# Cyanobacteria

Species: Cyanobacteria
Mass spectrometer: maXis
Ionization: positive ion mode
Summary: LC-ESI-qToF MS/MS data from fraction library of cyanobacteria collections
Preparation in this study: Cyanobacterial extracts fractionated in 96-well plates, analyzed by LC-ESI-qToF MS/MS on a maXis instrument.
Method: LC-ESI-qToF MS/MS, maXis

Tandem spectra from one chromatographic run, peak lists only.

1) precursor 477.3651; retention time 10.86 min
<peaks>
207.939 <970>
225.051 <599>
257.300 <614>
288.127 <628>
293.182 <542>
342.912 <685>
396.836 <999>
397.185 <642>
409.813 <928>
416.369 <571>
435.964 <656>
436.970 <571>
441.300 <799>
446.279 <842>
474.345 <699>
475.211 <685>
475.322 <870>
475.802 <556>
</peaks>

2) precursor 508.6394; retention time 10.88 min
<peaks>
149.010 <122>
199.096 <94>
216.928 <88>
243.115 <102>
243.217 <98>
270.317 <88>
286.313 <98>
318.794 <90>
320.858 <94>
349.228 <98>
437.957 <92>
441.298 <999>
442.304 <172>
475.819 <98>
493.752 <96>
506.520 <110>
506.563 <136>
506.807 <140>
</peaks>

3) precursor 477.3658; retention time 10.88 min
<peaks>
149.020 <483>
205.080 <384>
212.240 <439>
243.938 <560>
252.237 <505>
270.980 <395>
305.160 <406>
308.877 <472>
309.990 <516>
318.148 <516>
429.308 <439>
433.346 <538>
441.265 <593>
441.295 <746>
474.474 <395>
475.294 <999>
475.346 <824>
475.420 <428>
</peaks>

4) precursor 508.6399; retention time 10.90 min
<peaks>
162.062 <325>
221.921 <318>
256.297 <537>
270.317 <468>
284.297 <331>
306.908 <437>
375.811 <331>
381.088 <325>
381.196 <325>
383.906 <381>
412.731 <350>
437.235 <412>
438.247 <631>
441.303 <999>
442.303 <356>
444.298 <337>
505.382 <331>
506.563 <662>
</peaks>

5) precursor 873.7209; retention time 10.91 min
<peaks>
226.951 <466>
232.986 <83>
282.270 <85>
325.068 <95>
353.840 <86>
362.926 <195>
430.913 <169>
438.504 <193>
439.499 <83>
441.298 <481>
442.297 <90>
443.296 <83>
455.315 <999>
456.323 <141>
457.320 <83>
458.280 <90>
459.258 <122>
667.856 <85>
</peaks>

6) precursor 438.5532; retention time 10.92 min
<peaks>
132.077 <863>
165.127 <762>
187.056 <813>
210.121 <745>
242.286 <677>
254.134 <897>
261.094 <711>
267.184 <999>
292.250 <846>
315.164 <863>
316.167 <694>
371.155 <999>
371.194 <914>
382.281 <711>
388.387 <728>
391.342 <779>
417.025 <881>
436.692 <813>
</peaks>

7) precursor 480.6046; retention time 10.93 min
<peaks>
129.050 <73>
160.075 <100>
197.978 <99>
226.954 <71>
242.284 <94>
257.307 <69>
270.319 <69>
312.916 <76>
314.171 <78>
411.859 <85>
423.228 <94>
441.298 <999>
441.400 <71>
442.302 <397>
442.923 <74>
443.304 <71>
477.314 <109>
478.894 <95>
</peaks>

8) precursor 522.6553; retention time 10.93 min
<peaks>
151.031 <261>
184.889 <283>
243.932 <283>
265.964 <366>
270.326 <277>
283.317 <372>
309.200 <311>
318.887 <316>
320.861 <338>
432.125 <300>
441.301 <383>
455.309 <500>
465.527 <272>
469.926 <305>
478.320 <277>
478.924 <277>
520.537 <349>
520.577 <999>
</peaks>

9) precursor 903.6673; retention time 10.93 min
<peaks>
158.961 <265>
226.952 <999>
226.981 <111>
324.903 <107>
362.922 <406>
409.097 <101>
430.908 <267>
447.096 <95>
455.315 <131>
481.554 <121>
483.539 <105>
498.902 <105>
559.040 <101>
634.873 <257>
702.874 <136>
732.072 <97>
770.854 <220>
838.832 <150>
</peaks>

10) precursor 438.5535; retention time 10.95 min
<peaks>
123.009 <640>
133.089 <999>
226.953 <858>
248.139 <671>
259.120 <780>
280.167 <827>
287.135 <655>
300.965 <874>
315.153 <733>
366.815 <858>
373.161 <640>
380.924 <874>
382.946 <780>
383.126 <843>
397.193 <827>
435.312 <702>
436.279 <686>
436.407 <718>
</peaks>

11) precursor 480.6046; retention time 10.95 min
<peaks>
171.009 <55>
184.887 <55>
188.097 <49>
199.094 <48>
226.962 <57>
263.127 <49>
277.022 <51>
297.152 <56>
343.037 <50>
355.233 <71>
418.874 <49>
441.298 <999>
442.219 <51>
442.300 <174>
443.307 <84>
446.292 <51>
477.174 <49>
477.779 <51>
</peaks>

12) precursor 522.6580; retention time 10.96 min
<peaks>
142.935 <231>
182.893 <401>
184.884 <322>
184.914 <288>
226.956 <248>
252.878 <339>
253.041 <344>
270.313 <237>
276.191 <277>
321.864 <310>
388.851 <293>
390.861 <237>
455.313 <999>
456.313 <463>
475.324 <305>
519.353 <378>
520.334 <293>
520.575 <880>
</peaks>

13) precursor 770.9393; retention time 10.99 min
<peaks>
158.962 <151>
158.984 <135>
226.950 <999>
227.959 <93>
251.180 <98>
352.911 <84>
362.925 <335>
391.227 <89>
401.947 <104>
430.912 <238>
442.332 <82>
498.897 <399>
499.899 <136>
566.885 <339>
634.876 <511>
702.868 <222>
767.541 <135>
769.223 <93>
</peaks>

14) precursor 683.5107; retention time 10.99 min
<peaks>
158.962 <799>
218.116 <623>
226.948 <999>
254.902 <693>
268.017 <635>
268.963 <623>
332.816 <541>
430.920 <952>
460.948 <670>
495.263 <541>
495.757 <529>
558.865 <682>
613.321 <870>
619.446 <552>
649.626 <611>
679.814 <552>
681.334 <564>
681.369 <799>
</peaks>

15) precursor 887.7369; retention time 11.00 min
<peaks>
158.963 <62>
226.954 <153>
275.229 <58>
338.134 <57>
362.927 <120>
363.942 <67>
401.951 <71>
445.048 <62>
455.313 <999>
455.380 <67>
456.318 <364>
456.829 <76>
457.318 <109>
493.301 <72>
703.886 <61>
751.120 <62>
816.503 <78>
819.742 <59>
</peaks>

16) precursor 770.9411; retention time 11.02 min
<peaks>
107.007 <163>
158.963 <345>
200.951 <221>
226.952 <999>
227.952 <243>
256.153 <121>
312.881 <127>
337.143 <301>
339.200 <135>
362.925 <425>
368.345 <177>
430.914 <480>
430.992 <144>
442.307 <157>
497.882 <127>
498.903 <251>
566.886 <477>
634.883 <268>
</peaks>

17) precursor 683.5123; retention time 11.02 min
<peaks>
141.137 <599>
158.963 <823>
220.917 <529>
226.954 <999>
243.956 <658>
262.907 <529>
265.967 <564>
272.125 <494>
280.274 <540>
325.987 <505>
363.943 <494>
469.923 <540>
478.318 <599>
510.793 <623>
512.652 <540>
619.416 <517>
648.871 <646>
656.507 <529>
</peaks>

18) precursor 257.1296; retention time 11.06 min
<peaks>
185.128 <795>
189.080 <648>
225.137 <999>
239.153 <703>
255.156 <758>
255.182 <777>
</peaks>

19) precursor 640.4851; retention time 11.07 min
<peaks>
184.117 <568>
188.990 <500>
215.090 <602>
226.952 <863>
266.962 <534>
283.257 <659>
333.953 <522>
362.924 <613>
441.308 <556>
455.312 <783>
469.912 <624>
472.910 <522>
487.809 <568>
519.791 <556>
522.098 <568>
569.490 <613>
570.317 <602>
637.401 <999>
</peaks>

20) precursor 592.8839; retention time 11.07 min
<peaks>
163.125 <414>
173.082 <576>
184.891 <450>
200.949 <495>
226.950 <972>
252.875 <945>
298.924 <432>
320.856 <558>
324.995 <513>
422.192 <531>
455.313 <864>
456.840 <999>
525.288 <558>
526.297 <639>
589.416 <819>
590.427 <585>
590.570 <459>
591.360 <630>
</peaks>

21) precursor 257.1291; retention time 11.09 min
<peaks>
84.972 <556>
133.088 <545>
156.086 <477>
187.058 <670>
189.083 <522>
201.135 <443>
203.953 <534>
240.160 <465>
254.991 <693>
255.117 <431>
255.188 <409>
257.130 <999>
</peaks>

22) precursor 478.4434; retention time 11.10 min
<peaks>
149.021 <281>
209.039 <232>
217.095 <226>
226.956 <243>
256.296 <281>
256.921 <254>
275.160 <475>
278.102 <287>
284.954 <243>
342.205 <232>
345.234 <265>
373.715 <232>
413.261 <237>
434.333 <243>
441.293 <999>
460.277 <276>
475.296 <458>
475.546 <281>
</peaks>

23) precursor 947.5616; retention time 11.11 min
<peaks>
226.951 <999>
297.097 <446>
311.137 <380>
362.917 <653>
401.940 <454>
406.950 <396>
430.912 <512>
441.316 <487>
455.253 <421>
455.306 <570>
456.843 <388>
465.136 <372>
605.903 <595>
673.890 <446>
779.638 <462>
809.859 <372>
889.523 <380>
945.851 <487>
</peaks>

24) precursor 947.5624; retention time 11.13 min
<peaks>
158.963 <592>
175.952 <255>
226.950 <999>
227.208 <266>
230.928 <282>
244.930 <261>
265.959 <337>
280.147 <261>
320.855 <271>
336.926 <391>
362.924 <391>
379.915 <261>
404.985 <271>
430.903 <413>
442.295 <266>
538.611 <266>
659.448 <304>
746.905 <266>
</peaks>

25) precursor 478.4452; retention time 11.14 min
<peaks>
141.125 <210>
144.103 <225>
149.023 <364>
150.023 <225>
184.895 <210>
226.952 <405>
260.124 <210>
266.095 <256>
278.969 <241>
281.942 <241>
409.233 <318>
441.297 <999>
441.521 <225>
459.288 <389>
475.277 <220>
475.350 <266>
475.500 <261>
476.787 <225>
</peaks>

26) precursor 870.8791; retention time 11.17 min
<peaks>
158.965 <167>
226.951 <999>
259.909 <93>
362.930 <135>
388.850 <100>
430.913 <456>
438.501 <367>
439.510 <93>
440.500 <102>
441.293 <219>
442.295 <170>
455.313 <180>
456.313 <120>
457.319 <98>
524.348 <104>
534.274 <95>
566.886 <145>
702.850 <178>
</peaks>

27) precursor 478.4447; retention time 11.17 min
<peaks>
133.977 <258>
149.021 <327>
176.970 <327>
209.040 <276>
268.167 <264>
274.959 <283>
293.181 <314>
293.885 <327>
391.219 <295>
408.143 <320>
435.229 <270>
441.253 <302>
441.291 <999>
442.306 <346>
444.251 <276>
460.282 <578>
475.319 <565>
476.491 <427>
</peaks>

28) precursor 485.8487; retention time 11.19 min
<peaks>
241.269 <465>
246.118 <621>
265.966 <485>
319.139 <456>
343.152 <553>
351.060 <485>
353.922 <427>
396.219 <465>
422.229 <553>
437.928 <398>
442.302 <533>
469.365 <524>
477.349 <456>
482.523 <475>
483.253 <650>
483.560 <601>
483.774 <601>
484.267 <999>
</peaks>

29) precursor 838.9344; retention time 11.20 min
<peaks>
158.964 <146>
184.885 <80>
226.952 <999>
227.201 <152>
227.972 <106>
265.961 <128>
294.941 <215>
362.930 <160>
425.470 <94>
430.912 <298>
498.851 <77>
500.056 <77>
563.854 <77>
566.890 <338>
568.907 <85>
634.881 <101>
702.866 <227>
770.855 <90>
</peaks>

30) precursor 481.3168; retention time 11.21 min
<peaks>
177.110 <113>
209.039 <111>
226.957 <101>
242.279 <103>
254.141 <118>
257.109 <103>
278.103 <111>
296.926 <106>
381.216 <98>
405.290 <113>
411.911 <106>
413.265 <175>
441.298 <999>
441.918 <98>
442.294 <192>
443.304 <101>
479.231 <156>
479.303 <98>
</peaks>
